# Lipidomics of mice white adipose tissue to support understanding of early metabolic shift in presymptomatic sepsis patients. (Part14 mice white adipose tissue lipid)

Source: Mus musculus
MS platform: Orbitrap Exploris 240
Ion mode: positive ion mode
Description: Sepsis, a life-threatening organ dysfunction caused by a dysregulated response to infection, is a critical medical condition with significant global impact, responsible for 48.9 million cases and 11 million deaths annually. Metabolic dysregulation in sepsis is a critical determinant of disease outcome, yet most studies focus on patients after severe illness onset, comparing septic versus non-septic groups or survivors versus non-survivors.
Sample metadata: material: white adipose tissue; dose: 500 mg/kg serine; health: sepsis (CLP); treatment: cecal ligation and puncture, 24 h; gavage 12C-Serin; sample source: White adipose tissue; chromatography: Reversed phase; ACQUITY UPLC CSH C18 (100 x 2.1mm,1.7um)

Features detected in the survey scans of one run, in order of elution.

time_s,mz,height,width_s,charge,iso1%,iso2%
810,1160.260,3.6e5,3,-,-,-
810,1025.264,3.0e5,6,-,-,-
810,1125.435,2.8e5,3,-,-,-
810,792.165,2.7e5,5,-,-,-
810,817.041,2.7e5,3,-,-,-
810,921.019,2.7e5,4,-,-,-
810,682.598,2.4e5,5,-,-,-
810,979.061,2.1e5,3,-,-,-
811,991.187,2.5e6,4,1,61,34
811,990.183,2.5e6,4,-,-,-
811,1005.167,2.4e6,4,1,89,88
811,989.188,2.2e6,4,-,-,-
811,968.211,1.6e6,4,1,89,57
811,967.212,1.6e6,4,-,-,-
811,626.536,1.4e6,6,1,44,-
811,1176.291,8.8e5,5,1,85,86
811,1163.284,8.1e5,5,-,-,-
811,1118.222,7.1e5,4,1,101,109
811,1084.346,6.0e5,3,1,98,90
811,1142.206,4.5e5,3,1,59,-
811,1011.250,4.4e5,4,-,-,-
811,631.491,4.2e5,5,1,38,-
811,879.158,4.0e5,5,-,-,-
811,1141.199,3.9e5,3,-,-,-
811,1140.211,3.6e5,3,-,-,-
811,1155.182,3.3e5,3,1,88,107
811,878.161,3.2e5,5,-,-,-
811,776.234,2.9e5,10,-,-,-
811,1010.251,2.7e5,9,-,-,-
811,1159.857,2.7e5,3,-,-,-
811,1136.843,2.6e5,3,-,-,-
811,940.701,2.3e5,3,-,-,-
811,440.358,2.1e5,9,-,-,-
811,1401.292,2.0e5,4,-,-,-
811,556.442,2.0e5,10,-,-,-
811,647.465,2.0e5,5,-,-,-
812,802.248,3.2e5,5,1,70,-
812,969.728,2.5e5,5,-,-,-
812,258.098,2.0e5,9,-,-,-
812,709.515,9.0e5,18,-,-,-
812,1342.334,2.8e5,7,1,74,-
812,295.957,2.6e5,9,-,-,-
813,952.301,2.5e6,4,1,81,76
813,862.287,1.3e6,4,1,79,79
813,1001.289,5.5e5,5,-,-,-
813,1284.276,3.6e5,7,1,124,-
813,1449.159,3.5e5,5,1,76,41
813,1446.158,2.9e5,5,-,-,-
814,817.193,1.5e6,3,1,74,67
814,980.333,1.5e6,5,1,87,75
814,945.200,9.7e5,3,1,80,96
814,930.221,7.2e5,3,1,91,-
814,949.197,3.8e5,5,-,-,-
814,388.254,2.0e5,13,-,-,-
814,424.363,2.0e5,12,-,-,-
814,685.436,8.8e5,18,1,70,-
814,1387.191,7.1e5,3,1,82,62
814,674.483,4.6e5,3,-,-,-
814,654.560,4.6e5,4,-,-,-
814,724.536,4.2e5,14,-,-,-
814,695.602,3.7e5,3,-,-,-
814,1206.293,3.4e5,3,-,-,-
814,570.458,2.6e5,13,-,-,-
814,716.582,2.4e5,3,-,-,-
815,708.512,2.0e6,41,-,-,-
815,1007.344,1.2e6,3,-,-,-
815,1060.255,1.2e6,5,1,56,-
815,1058.255,1.0e6,7,1,99,-
815,993.329,8.0e5,3,-,-,-
815,680.583,7.9e5,3,-,-,-
815,731.578,5.4e5,3,-,-,-
815,224.128,3.3e5,17,-,-,-
815,753.563,3.1e5,5,-,-,-
815,703.215,3.0e5,14,-,-,-
816,1008.360,2.4e6,3,1,99,80
816,990.243,1.1e6,3,-,-,-
816,1162.281,8.5e5,2,1,106,-
816,548.504,7.7e5,9,1,46,-
816,1009.165,5.9e5,3,-,-,-
816,1139.254,1.6e6,10,1,39,-
816,890.231,1.2e6,3,-,-,-
817,268.978,1.5e6,4,-,-,-
818,371.101,1.6e6,3,-,-,-
818,1132.301,1.6e6,3,-,-,-
818,287.086,1.3e6,4,-,-,-
818,650.571,1.3e6,5,-,-,-
818,286.577,1.3e6,3,-,-,-
818,286.827,1.2e6,3,-,-,-
818,286.836,1.2e6,3,-,-,-
818,227.451,1.2e6,4,-,-,-
818,1370.362,1.2e6,3,-,-,-
818,780.589,1.1e6,4,-,-,-
818,739.551,9.4e5,8,-,-,-
818,1160.341,8.2e5,3,-,-,-
818,287.327,8.0e5,3,-,-,-
818,1147.541,2.3e6,3,-,-,-
818,285.010,2.2e6,3,-,-,-
818,1371.364,1.9e6,3,1,73,60
818,764.574,1.7e6,4,-,-,-
818,286.586,1.3e6,3,-,-,-
818,308.025,1.0e6,3,-,-,-
818,1131.300,9.7e5,4,-,-,-
818,225.043,9.0e5,5,-,-,-
818,445.120,8.3e5,7,-,-,-
818,665.461,7.9e5,21,-,-,-
818,287.335,7.6e5,3,-,-,-
819,699.496,2.8e6,7,1,60,-
819,673.480,1.8e6,4,1,47,-
819,708.613,1.5e6,5,-,-,-
820,809.651,2.7e6,4,1,57,-
820,734.629,2.5e6,8,1,57,-
820,680.577,2.4e6,5,1,22,-
820,1250.283,2.1e6,12,-,-,-
820,980.333,1.4e6,3,-,-,-
820,1119.224,1.1e6,3,-,-,-
820,817.195,7.1e5,3,-,-,-
820,693.564,1.6e6,3,1,37,-
820,694.599,1.4e6,6,-,-,-
820,790.632,8.9e5,4,-,-,-
820,1297.343,7.5e5,3,1,86,88
820,1118.225,5.9e5,3,-,-,-
820,983.330,4.2e5,3,-,-,-
821,814.285,2.2e6,4,1,81,60
821,1162.280,1.0e6,5,1,105,-
821,1179.289,5.4e5,3,-,-,-
821,1175.283,5.1e5,3,-,-,-
821,1199.218,5.0e5,3,-,-,-
821,1025.364,4.4e5,3,-,-,-
821,1166.281,4.1e5,3,-,-,-
821,1155.185,3.0e5,3,-,-,-
821,738.623,2.9e5,3,-,-,-
822,707.602,1.3e6,5,-,-,-
822,628.588,9.6e5,3,-,-,-
822,659.483,6.0e5,3,1,60,-
822,1253.032,5.8e5,3,-,-,-
822,653.467,5.2e5,3,-,-,-
822,721.454,3.6e5,3,-,-,-
822,1347.237,3.1e5,10,-,-,-
822,698.593,3.0e5,3,-,-,-
822,432.280,2.7e5,15,-,-,-
822,512.416,2.3e5,5,-,-,-
822,424.363,2.1e5,14,-,-,-
822,720.614,2.3e6,7,1,49,-
822,1132.274,2.1e6,3,1,93,-
822,684.240,1.4e6,3,1,67,56
822,709.512,8.2e5,4,-,-,-
822,682.486,4.5e5,11,-,-,-
822,892.746,2.9e5,3,-,-,-
822,1077.303,2.4e5,6,-,-,-
822,1271.244,2.0e5,6,-,-,-
823,1442.256,2.0e6,5,1,121,-
824,1386.194,2.6e6,6,1,120,-
824,1186.018,2.4e6,3,1,79,33
824,816.647,7.5e5,7,1,49,-
824,1415.224,5.6e5,4,1,81,71
824,1268.254,3.4e5,3,-,-,-
824,1414.221,2.9e5,5,-,-,-
824,1428.236,2.7e5,3,1,123,108
824,1044.224,2.1e5,13,-,-,-
824,747.469,3.7e5,3,-,-,-
824,371.241,3.1e5,14,-,-,-
824,1344.332,2.7e5,9,-,-,-
824,1279.958,2.6e5,3,-,-,-
824,1402.300,2.3e5,4,1,85,-
825,595.530,2.4e6,3,1,34,-
825,313.274,1.7e6,6,1,20,-
825,641.587,1.7e6,7,1,22,-
825,668.616,1.2e6,7,1,33,-
825,679.482,6.4e5,4,-,-,-
825,1228.008,5.8e5,3,1,78,-
825,800.661,5.6e5,3,-,-,-
825,624.236,3.5e5,15,-,-,-
825,223.064,2.6e5,14,-,-,-
825,1344.238,2.3e5,5,1,132,-
825,440.358,2.3e5,6,-,-,-
826,951.326,9.1e5,3,-,-,-
826,685.498,8.7e5,5,1,43,-
826,950.323,8.5e5,3,-,-,-
826,1304.057,7.2e5,3,1,101,-
826,1285.275,6.7e5,16,-,-,-
826,964.333,6.3e5,3,1,95,-
826,1324.173,6.1e5,4,1,127,88
826,1338.189,6.1e5,3,1,91,-
826,1341.335,5.4e5,14,-,-,-
826,1287.271,5.3e5,15,-,-,-
826,978.354,5.2e5,3,-,-,-
826,1284.276,5.0e5,11,-,-,-
826,1262.049,4.2e5,3,-,-,-
826,675.471,3.7e5,3,1,64,-
826,1270.242,2.7e5,7,-,-,-
826,1114.352,2.6e5,6,-,-,-
826,614.485,2.1e5,13,-,-,-
826,1340.190,8.0e5,3,1,65,42
826,1210.276,5.2e5,5,-,-,-
826,238.099,5.1e5,16,-,-,-
826,1026.285,3.5e5,5,-,-,-
826,1265.344,3.4e5,8,-,-,-
826,842.664,3.2e5,12,-,-,-
826,1401.302,3.2e5,10,-,-,-
826,570.458,3.0e5,15,-,-,-
826,684.500,2.7e5,3,-,-,-
826,452.395,2.2e5,14,-,-,-
827,1238.050,2.9e6,3,1,90,41
827,1446.157,9.1e5,5,1,120,-
827,930.221,6.1e5,3,-,-,-
827,908.278,5.2e5,7,1,85,73
827,929.224,4.6e5,3,-,-,-
827,1209.281,4.0e5,8,-,-,-
827,1206.297,3.3e5,10,-,-,-
827,636.556,2.7e5,10,-,-,-
828,952.301,2.6e6,3,1,79,63
828,688.610,2.1e6,5,1,41,36
828,890.233,1.3e6,3,1,86,48
828,1268.202,6.5e5,3,-,-,-
828,945.201,6.4e5,3,1,82,78
828,653.572,6.0e5,3,-,-,-
828,931.220,5.9e5,3,-,-,-
828,1000.288,4.8e5,11,1,53,-
828,1330.077,4.3e5,3,1,98,-
828,818.194,4.2e5,3,1,49,-
828,730.655,3.7e5,3,-,-,-
828,239.149,2.9e5,15,-,-,-
828,971.314,2.7e5,3,-,-,-
828,806.686,2.7e5,10,-,-,-
828,344.228,2.4e5,15,-,-,-
828,297.083,2.4e5,14,-,-,-
828,785.571,2.2e5,7,-,-,-
828,621.545,1.9e6,4,1,48,-
828,1242.176,1.7e6,7,1,43,22
828,889.232,1.3e6,5,-,-,-
828,764.640,1.1e6,6,1,52,-
828,1132.273,1.1e6,6,-,-,-
828,694.634,9.3e5,5,1,65,26
828,964.780,3.6e5,11,-,-,-
828,817.193,3.6e5,3,-,-,-
828,1025.218,3.1e5,3,-,-,-
828,716.640,2.9e5,3,-,-,-
828,804.490,2.8e5,11,-,-,-
828,549.507,2.7e5,8,-,-,-
828,556.442,2.5e5,14,-,-,-
828,841.473,2.0e5,3,-,-,-
829,711.513,8.6e5,4,1,43,-
829,705.499,6.9e5,4,1,55,-
829,1114.317,6.7e5,3,1,99,-
829,769.595,6.1e5,6,1,64,-
829,1115.310,5.6e5,4,-,-,-
829,701.486,4.8e5,3,-,-,-
829,610.625,4.0e5,16,-,-,-
829,820.703,3.5e5,7,-,-,-
829,773.485,3.4e5,4,-,-,-
829,728.502,2.9e5,7,-,-,-
829,848.515,2.7e5,7,-,-,-
829,566.570,2.6e5,14,-,-,-
829,752.564,2.1e5,12,-,-,-
829,937.752,2.0e5,11,-,-,-
829,1058.256,2.1e6,5,1,92,91
829,1305.974,3.2e5,7,1,90,-
829,1223.332,3.0e5,4,1,102,91
829,512.415,2.5e5,7,-,-,-
829,776.233,2.2e5,12,-,-,-
830,304.300,3.1e5,15,-,-,-
830,832.702,2.9e5,9,1,61,-
830,848.720,2.6e5,3,-,-,-
830,1197.139,2.1e5,5,1,99,-
831,790.655,1.0e6,5,1,57,29
831,795.612,7.5e5,5,1,43,-
831,730.598,6.0e5,6,1,44,-
831,1428.227,4.2e5,4,1,94,-
831,811.584,4.0e5,4,1,61,-
831,1371.162,3.8e5,3,1,100,85
831,735.554,3.3e5,5,-,-,-
831,1203.226,2.3e5,3,-,-,-
831,786.661,2.1e5,4,-,-,-
831,1264.206,1.9e6,5,1,106,93
831,1086.160,1.8e6,3,1,96,103
831,1204.240,1.1e6,5,1,102,93
831,594.582,1.1e6,4,1,42,-
831,1219.256,1.0e6,5,1,116,75
831,1218.255,8.1e5,6,-,-,-
831,1258.107,7.4e5,4,1,114,83
831,1143.222,6.5e5,4,1,85,58
831,1257.106,5.6e5,4,-,-,-
831,1142.221,5.5e5,3,-,-,-
831,616.564,4.7e5,3,-,-,-
831,846.718,4.3e5,4,-,-,-
831,576.572,4.2e5,4,-,-,-
831,482.405,3.4e5,16,-,-,-
831,728.582,2.8e5,3,-,-,-
831,1263.192,2.6e5,5,-,-,-
831,667.671,2.5e5,3,-,-,-
831,703.214,2.2e5,12,-,-,-
831,625.237,2.1e5,6,-,-,-
832,1278.222,1.9e6,4,1,111,-
832,1079.288,8.8e5,4,-,-,-
832,1159.363,6.5e5,5,1,77,57
832,1158.362,4.6e5,5,-,-,-
832,1041.252,3.3e5,3,-,-,-
832,1039.250,3.3e5,3,-,-,-
832,810.681,3.2e5,3,-,-,-
832,733.540,2.6e5,5,-,-,-
832,554.176,2.5e5,13,-,-,-
832,528.411,2.5e5,7,-,-,-
832,600.468,2.0e5,5,-,-,-
833,815.699,1.4e6,5,1,42,-
833,628.551,4.2e5,6,-,-,-
833,950.803,3.6e5,4,1,60,-
833,1322.327,3.2e5,5,1,128,-
833,713.513,2.6e5,3,-,-,-
833,1272.250,2.0e5,4,-,-,-
833,1444.382,1.1e6,4,1,133,-
833,1268.266,9.4e5,5,1,88,68
833,692.582,9.2e5,8,1,42,-
833,578.587,8.3e5,3,1,40,-
833,629.553,4.1e5,5,-,-,-
833,651.676,4.0e5,3,-,-,-
833,1068.239,3.7e5,3,-,-,-
833,697.538,3.6e5,3,1,49,-
833,1326.317,3.2e5,6,1,63,-
833,337.274,2.6e5,3,-,-,-
833,922.770,2.5e5,5,-,-,-
834,1083.255,1.6e6,4,1,86,57
834,685.517,1.4e6,4,1,49,-
834,1082.254,1.4e6,4,-,-,-
834,706.635,6.2e5,3,1,46,-
834,1266.268,5.4e5,3,-,-,-
834,789.684,5.2e5,3,-,-,-
834,692.619,4.8e5,3,1,42,-
834,784.666,4.5e5,4,-,-,-
834,1114.358,4.3e5,5,-,-,-
834,1055.222,3.8e5,3,-,-,-
834,722.628,2.3e5,7,-,-,-
835,698.255,1.5e6,5,1,53,44
835,748.645,3.0e5,3,-,-,-
835,668.594,2.0e6,3,1,53,-
835,719.703,1.1e6,3,-,-,-
835,628.602,1.0e6,3,-,-,-
835,1342.335,5.9e5,5,1,87,-
836,720.705,8.7e5,3,-,-,-
837,203.086,2.4e6,5,-,-,-
837,1206.323,1.5e6,3,1,84,-
837,642.579,9.7e5,4,1,57,-
837,1310.193,9.4e5,5,1,124,-
837,305.591,8.7e5,3,-,-,-
837,1118.329,7.8e5,4,1,80,-
837,1371.362,6.1e5,7,-,-,-
837,666.566,5.5e5,12,-,-,-
837,827.700,5.0e5,7,-,-,-
837,1117.243,2.7e6,4,1,80,78
837,1172.305,2.6e6,3,1,76,56
837,1187.306,2.4e6,3,1,67,-
837,1247.355,2.2e6,3,-,-,-
837,359.028,2.0e6,5,-,-,-
837,620.598,2.0e6,3,-,-,-
837,1312.195,1.9e6,4,1,75,62
837,355.070,1.9e6,5,-,-,-
837,299.062,1.7e6,5,-,-,-
837,621.601,1.3e6,4,-,-,-
837,285.010,1.2e6,3,-,-,-
837,1205.324,1.1e6,3,-,-,-
837,1367.260,1.0e6,5,1,98,70
837,686.440,9.2e5,24,-,-,-
837,305.342,8.7e5,4,-,-,-
837,305.091,7.8e5,3,-,-,-
837,305.841,6.5e5,3,-,-,-
837,1235.357,6.2e5,3,-,-,-
837,468.389,5.0e5,10,-,-,-
837,751.562,4.9e5,27,-,-,-
838,1382.290,2.2e6,9,-,-,-
838,1116.243,2.0e6,3,-,-,-
838,1186.310,2.0e6,3,-,-,-
838,1185.309,1.1e6,3,-,-,-
838,1163.284,9.3e5,5,1,92,-
838,429.089,5.8e5,6,-,-,-
838,537.535,4.0e5,33,-,-,-
838,295.957,3.2e5,24,-,-,-
839,1386.289,1.4e6,8,1,53,-
839,1442.257,1.1e6,6,-,-,-
839,1141.208,9.6e5,6,1,78,-
839,268.978,9.1e5,5,-,-,-
839,1162.283,7.2e5,5,-,-,-
839,227.453,5.3e5,5,-,-,-
839,415.036,4.8e5,3,-,-,-
839,361.026,4.3e5,5,-,-,-
839,823.666,1.2e6,3,1,63,-
839,964.254,9.1e5,2,-,-,-
839,750.558,9.1e5,16,-,-,-
839,999.290,8.9e5,3,-,-,-
839,998.289,8.6e5,7,-,-,-
839,963.251,8.4e5,3,-,-,-
839,1372.362,6.2e5,11,-,-,-
839,774.661,5.2e5,3,-,-,-
839,693.586,4.6e5,3,-,-,-
840,1082.375,2.0e6,3,1,103,85
840,718.598,1.8e6,4,1,37,-
840,818.225,1.4e6,3,1,79,65
840,685.436,1.3e6,24,-,-,-
840,1241.181,1.0e6,4,-,-,-
840,1081.361,1.0e6,3,-,-,-
840,936.307,8.8e5,3,1,66,-
840,1298.235,7.8e5,3,-,-,-
